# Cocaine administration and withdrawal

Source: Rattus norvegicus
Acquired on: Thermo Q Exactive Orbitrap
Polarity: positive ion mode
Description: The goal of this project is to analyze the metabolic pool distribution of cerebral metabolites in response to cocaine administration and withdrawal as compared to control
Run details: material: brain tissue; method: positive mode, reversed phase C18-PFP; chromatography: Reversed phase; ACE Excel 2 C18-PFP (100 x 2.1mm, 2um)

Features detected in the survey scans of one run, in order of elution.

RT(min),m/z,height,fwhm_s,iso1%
0.65,304.2,4.8e4,2,-
0.65,108.0,4.7e4,2,-
0.65,289.0,4.6e4,1,-
0.65,441.2,4.5e4,1,-
0.65,237.1,3.1e4,2,-
0.65,293.1,3.0e4,1,-
0.66,276.3,9.8e4,2,-
0.66,330.9,5.6e4,3,-
0.66,143.2,4.4e4,3,-
0.66,362.7,1.3e5,2,10
0.66,272.9,1.0e5,2,24
0.66,291.2,9.6e4,2,-
0.66,209.0,8.1e4,2,14
0.66,306.1,7.3e4,3,-
0.67,180.2,8.9e4,5,-
0.67,130.2,5.4e4,3,-
0.68,265.1,1.2e5,2,-
0.68,207.3,8.5e4,2,-
0.68,174.2,5.5e4,3,-
0.68,313.0,3.5e4,3,-
0.68,357.0,1.2e5,3,26
0.68,331.9,7.1e4,2,-
0.68,378.1,6.0e4,3,-
0.68,226.0,4.0e4,2,23
0.69,180.9,1.3e5,5,-
0.69,472.8,1.1e5,2,26
0.69,319.9,1.0e5,3,-
0.69,241.1,9.4e4,2,22
0.69,374.9,8.7e4,2,-
0.69,339.1,6.5e4,2,17
0.69,202.0,6.2e4,4,-
0.69,352.2,6.0e4,2,-
0.69,356.3,5.8e4,2,-
0.69,187.2,5.7e4,4,-
0.69,349.1,5.7e4,3,-
0.69,343.9,4.8e4,2,-
0.69,309.2,4.8e4,3,-
0.69,245.8,4.8e4,2,-
0.69,345.0,3.8e4,3,-
0.69,374.2,3.5e4,4,-
0.69,177.2,3.3e4,2,-
0.69,348.2,3.2e4,1,-
0.69,232.7,3.0e4,2,-
0.69,362.0,3.0e4,4,-
0.70,383.8,7.9e4,2,-
0.70,353.0,7.4e4,3,17
0.70,458.7,6.9e4,2,20
0.70,464.8,6.4e4,2,-
0.70,159.1,6.4e4,2,-
0.70,361.0,4.7e4,4,-
0.70,268.1,4.5e4,2,-
0.70,383.1,3.9e4,2,-
0.70,432.8,3.6e4,2,-
0.70,489.9,6.7e4,2,-
0.70,261.0,6.6e4,2,-
0.70,278.2,6.2e4,6,-
0.70,376.6,5.7e4,2,-
0.70,223.1,3.9e4,7,-
0.71,538.6,1.1e5,2,26
0.71,529.7,1.0e5,2,32
0.71,522.6,7.6e4,2,-
0.71,197.0,6.8e4,3,-
0.71,880.0,5.4e4,4,-
0.71,262.1,4.7e4,2,-
0.71,304.3,4.2e4,2,-
0.71,620.4,3.6e4,3,-
0.71,774.7,3.4e4,5,-
0.71,284.1,3.0e4,4,-
0.71,175.2,1.1e5,2,-
0.71,283.0,8.8e4,4,-
0.71,131.2,7.9e4,3,-
0.71,194.9,6.8e4,5,-
0.71,196.0,6.5e4,2,-
0.71,954.5,5.1e4,2,-
0.71,434.8,4.0e4,4,-
0.71,881.6,4.0e4,2,40
0.71,603.0,3.4e4,2,-
0.71,774.0,3.0e4,6,-
0.72,701.8,1.2e5,3,30
0.72,666.8,8.4e4,2,30
0.72,446.0,5.9e4,2,26
0.72,455.0,3.7e4,4,-
0.72,612.5,3.2e4,4,-
0.72,538.1,3.1e4,5,-
0.73,157.1,1.2e5,2,15
0.73,103.2,5.6e4,16,-
0.73,698.9,4.1e4,2,-
0.73,787.5,4.1e4,2,39
0.73,700.9,3.9e4,4,-
0.73,795.8,3.0e4,3,-
0.74,504.0,6.3e4,3,-
0.74,342.3,4.8e4,3,-
0.74,176.0,1.2e5,2,-
0.74,337.0,1.1e5,2,-
0.74,288.0,9.5e4,2,-
0.74,503.8,8.3e4,3,-
0.74,230.3,7.8e4,3,-
0.74,213.9,7.8e4,2,-
0.74,213.2,4.9e4,2,-
0.74,177.0,4.7e4,3,-
